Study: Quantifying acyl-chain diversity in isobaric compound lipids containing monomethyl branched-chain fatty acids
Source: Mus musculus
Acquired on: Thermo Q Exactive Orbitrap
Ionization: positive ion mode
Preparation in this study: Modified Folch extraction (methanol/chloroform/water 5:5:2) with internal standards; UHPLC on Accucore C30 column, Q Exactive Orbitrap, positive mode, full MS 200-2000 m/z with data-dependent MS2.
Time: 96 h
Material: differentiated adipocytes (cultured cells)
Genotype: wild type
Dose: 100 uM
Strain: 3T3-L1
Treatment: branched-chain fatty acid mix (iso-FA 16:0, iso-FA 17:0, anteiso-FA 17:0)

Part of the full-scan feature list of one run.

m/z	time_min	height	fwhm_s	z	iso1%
807.632	19.75	3.2e5	7	-	-
1502.047	19.75	3.1e5	3	1	80
536.503	19.76	2.2e6	5	1	33
702.587	19.76	1.5e6	7	-	-
776.518	19.76	1.1e6	8	1	60
875.563	19.76	5.5e5	4	1	48
540.534	19.76	4.7e5	7	-	-
892.590	19.76	4.0e5	6	-	-
341.304	19.76	3.2e5	11	-	-
615.534	19.78	3.3e6	6	1	40
743.606	19.78	2.2e6	6	-	-
656.523	19.78	2.1e6	7	1	46
369.351	19.78	1.6e6	10	1	35
596.488	19.78	1.4e6	7	1	48
613.518	19.78	9.1e5	7	1	41
812.543	19.78	7.6e5	10	1	52
554.514	19.78	5.3e5	5	-	-
763.530	19.78	4.7e5	8	-	-
1478.056	19.78	3.6e5	4	1	118
678.505	19.79	9.5e5	6	1	55
838.558	19.79	6.4e5	10	1	36
806.626	19.79	6.1e5	6	-	-
448.350	19.79	5.8e5	13	-	-
848.616	19.79	5.3e5	12	1	78
1489.099	19.79	4.7e5	13	-	-
576.495	19.79	4.4e5	4	-	-
1458.084	19.79	4.4e5	3	-	-
364.260	19.79	3.5e5	5	-	-
792.552	19.81	1.9e6	7	1	50
719.606	19.81	1.6e6	6	1	58
603.533	19.81	9.5e5	8	1	55
407.256	19.81	9.4e5	9	-	-
740.554	19.81	9.0e5	6	-	-
816.588	19.81	6.3e5	6	-	-
790.569	19.81	5.3e5	4	-	-
703.577	19.81	3.7e5	7	-	-
711.565	19.82	2.9e6	5	1	44
406.252	19.82	2.0e6	13	-	-
1468.130	19.82	1.9e6	6	1	89
820.739	19.82	1.9e6	4	-	-
